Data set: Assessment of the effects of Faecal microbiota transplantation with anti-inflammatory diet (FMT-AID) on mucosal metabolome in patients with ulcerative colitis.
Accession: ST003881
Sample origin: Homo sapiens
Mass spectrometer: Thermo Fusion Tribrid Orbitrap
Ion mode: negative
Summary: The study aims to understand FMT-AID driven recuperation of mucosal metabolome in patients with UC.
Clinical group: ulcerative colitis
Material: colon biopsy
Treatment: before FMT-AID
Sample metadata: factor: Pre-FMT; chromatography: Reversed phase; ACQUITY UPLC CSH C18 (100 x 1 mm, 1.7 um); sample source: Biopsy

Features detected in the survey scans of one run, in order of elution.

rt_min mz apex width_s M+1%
0.14 367.9067 9.6e3 21 -
0.17 174.9335 1.5e4 14 -
0.17 363.8758 5.9e3 14 -
0.17 334.9114 5.5e3 7 -
0.20 418.0969 5.7e3 14 -
0.23 328.9038 2.7e4 25 -
0.23 196.9219 1.3e4 18 -
0.23 306.8592 7.7e3 14 -
0.23 108.9355 7.0e3 18 -
0.23 385.8737 6.7e3 21 -
0.26 174.9263 1.7e4 21 -
0.26 257.8567 1.2e4 18 -
0.26 283.9294 7.9e3 12 -
0.26 171.9317 6.7e3 16 -
0.26 179.0714 6.0e3 7 -
0.26 183.0662 5.4e3 19 -
0.26 176.9339 4.8e3 11 -
0.29 129.9362 8.4e4 21 -
0.29 163.8973 3.4e4 18 -
0.29 218.8538 1.6e4 18 -
0.29 359.8526 1.2e4 18 -
0.29 130.9364 1.1e4 20 -
0.29 241.9000 1.1e4 18 -
0.29 171.9469 6.4e3 9 -
0.29 157.9312 6.4e3 19 -
0.29 169.0506 5.8e3 23 -
0.32 291.8652 2.1e4 20 -
0.32 311.8520 1.5e4 18 -
0.32 490.8177 1.4e4 21 -
0.32 387.8339 9.7e3 11 -
0.32 165.8943 8.6e3 16 -
0.32 216.8537 8.2e3 14 -
0.32 147.9468 7.6e3 14 -
0.32 392.8697 7.3e3 21 -
0.32 340.8597 7.2e3 12 -
0.32 445.8315 7.0e3 11 -
0.32 437.9059 5.6e3 12 -
0.32 267.0723 4.7e3 19 -
0.35 257.9138 6.0e4 23 -
0.35 261.8511 6.0e4 20 -
0.35 403.8788 1.5e4 20 -
0.35 390.8745 1.4e4 27 -
0.35 116.9421 1.2e4 20 -
0.35 443.8655 1.0e4 19 -
0.35 416.8468 8.7e3 19 -
0.35 152.9253 8.4e3 16 -
0.35 278.8534 8.1e3 18 -
0.35 297.9009 7.5e3 18 -
0.35 301.9182 7.1e3 18 -
0.35 320.8644 6.8e3 14 -
0.35 392.8464 6.5e3 12 -
0.35 211.9082 5.6e3 9 -
0.35 235.9655 5.5e3 9 -
0.38 91.0052 5.1e4 37 -
0.38 91.0130 4.4e4 35 -
0.38 309.8566 4.2e4 20 -
0.38 134.8945 3.3e4 18 -
0.38 369.8611 1.9e4 23 -
0.38 359.8713 1.9e4 25 -
0.38 119.9074 1.7e4 18 -
0.38 143.9353 1.6e4 14 -
0.38 116.9308 1.6e4 18 -
0.38 252.9164 1.3e4 20 -
0.38 377.8439 1.3e4 18 -
0.38 198.8853 1.2e4 20 -
0.38 343.9063 9.7e3 21 -
0.38 112.9877 9.6e3 9 -
0.38 117.9357 9.0e3 12 -
0.38 406.8130 8.1e3 7 -
0.38 286.9124 8.1e3 12 -
0.38 209.9191 8.0e3 21 -
0.38 235.9331 7.3e3 11 -
0.38 181.9319 5.9e3 11 -
0.38 221.8425 5.6e3 14 -
0.41 114.9339 8.5e4 23 -
0.41 352.8538 6.8e4 20 -
0.41 353.8961 5.2e4 21 -
0.41 241.8826 4.8e4 21 -
0.41 184.9159 4.8e4 27 -
0.41 307.8907 4.2e4 23 -
0.41 371.9012 4.1e4 21 -
0.41 356.8307 3.2e4 18 -
0.41 102.9334 2.9e4 12 -
0.41 163.9413 2.7e4 25 -
0.41 420.8413 2.6e4 18 -
0.41 311.8336 2.4e4 18 -
0.41 375.8780 2.4e4 20 -
0.41 424.8183 2.4e4 14 -
0.41 329.8386 1.7e4 16 -
0.41 437.8486 1.6e4 21 -
0.41 237.9078 1.6e4 21 -
0.41 324.8589 1.1e4 16 -
0.41 385.8676 1.1e4 20 -
0.41 439.8885 1.0e4 18 -
0.41 536.8232 1.0e4 20 -
0.41 247.9237 1.0e4 18 -
0.41 142.9289 1.0e4 16 -
0.41 492.8057 9.6e3 14 -
0.41 488.8291 9.0e3 20 -
0.41 357.8730 8.6e3 21 -
0.41 156.0301 7.3e3 16 -
0.41 213.8876 7.3e3 18 -
0.41 427.8583 7.3e3 21 -
0.41 174.8871 7.2e3 9 -
0.41 182.9000 7.1e3 16 -
0.41 200.8809 6.9e3 21 -
0.41 455.8213 6.3e3 9 -
0.41 85.9463 5.8e3 14 -
0.44 160.9354 7.4e4 14 -
0.44 118.9267 4.9e4 23 -
0.44 99.9256 4.6e4 23 -
0.44 116.9208 2.8e4 16 -
0.44 91.0136 2.7e4 9 -
0.44 208.9346 2.2e4 23 -
0.44 433.8715 1.4e4 18 -
0.44 136.8916 1.4e4 12 -
0.44 268.8685 1.2e4 27 -
0.44 116.9315 9.8e3 11 -
0.44 262.8513 9.2e3 14 -
0.44 327.8594 8.1e3 14 -
0.44 161.9355 8.0e3 9 -
0.47 275.8799 4.2e4 23 -
0.47 322.8869 3.6e4 23 -
0.47 101.9336 2.6e4 16 -
0.47 145.9235 2.4e4 18 -
0.47 130.9440 2.0e4 18 -
0.47 159.9390 2.0e4 14 -
0.47 277.8769 1.4e4 21 -
0.47 482.8116 9.7e3 11 -
0.47 219.8455 9.1e3 25 -
0.47 139.0399 7.0e3 21 -
0.49 365.8840 8.2e4 20 -
0.49 246.8866 6.7e4 20 -
0.49 178.9489 4.7e4 7 -
0.49 197.9024 4.6e4 21 -
0.49 291.8838 3.9e4 20 -
0.49 227.8944 2.9e4 20 -
0.49 176.9603 2.5e4 7 -
0.49 135.9019 2.0e4 20 -
0.49 98.9390 1.2e4 14 -
0.52 326.9037 5.2e4 9 -
0.52 296.9510 4.9e4 5 -
0.52 198.9227 4.5e4 7 -
0.52 440.8871 4.2e4 5 -
0.55 258.9176 7.2e4 7 -
0.55 112.9827 4.7e4 9 -
0.58 157.0117 6.2e4 9 -
0.58 158.9701 3.7e4 7 -
0.61 309.0792 7.5e4 7 -
0.61 112.9715 3.4e4 7 -
0.67 236.0776 7.9e4 7 -
0.70 418.1131 3.1e4 12 -
0.70 372.1159 3.1e4 9 -
0.73 131.0825 8.9e4 12 -
0.73 250.0933 6.6e4 7 -
0.73 131.0349 6.5e4 14 -
0.73 173.5383 6.2e4 7 -
0.73 272.0543 5.4e4 7 -
0.73 397.0808 5.1e4 7 -
0.73 386.1306 3.9e4 7 -
0.73 376.1016 2.7e4 7 -
0.76 275.0542 7.7e4 5 -
0.76 392.0602 6.3e4 7 -
0.76 157.0366 5.5e4 5 -
0.76 99.0086 5.4e4 23 -
0.76 111.0086 5.1e4 19 -
0.76 264.0409 5.1e4 9 -
0.76 85.0293 4.2e4 25 -
0.76 615.1549 4.0e4 9 -
0.76 176.0564 3.7e4 18 -
0.76 133.0141 3.7e4 11 -
0.79 161.0091 6.8e4 14 -
0.79 220.0827 5.9e4 9 -
0.79 261.0730 5.9e4 14 -
0.79 523.0768 5.1e4 7 -
0.79 320.1101 5.0e4 5 -
0.79 217.0120 4.2e4 9 -
0.79 650.2157 4.1e4 9 -
0.79 183.0066 3.9e4 9 -
0.79 137.0454 3.5e4 7 -
0.79 293.0281 3.4e4 11 -
0.79 331.0551 3.2e4 12 -
0.79 132.8678 3.1e4 12 -
0.79 303.0490 2.9e4 9 -
0.79 412.1097 2.9e4 7 -
0.79 190.0358 1.6e4 12 -
0.82 301.0445 6.2e4 7 -
0.82 209.8338 6.0e4 7 -
0.82 316.0440 5.8e4 18 -
0.82 258.0387 5.7e4 9 -
0.82 164.8360 4.5e4 5 -
0.82 96.9796 4.2e4 11 -
0.82 342.0709 3.7e4 14 -
0.82 179.0197 2.3e4 11 -
0.82 345.0788 2.1e4 14 -
0.85 149.0454 8.9e4 12 -
0.85 223.0460 7.7e4 16 -
0.85 229.9892 6.7e4 7 -
0.85 258.0751 4.6e4 12 -
0.85 466.0362 4.3e4 7 -
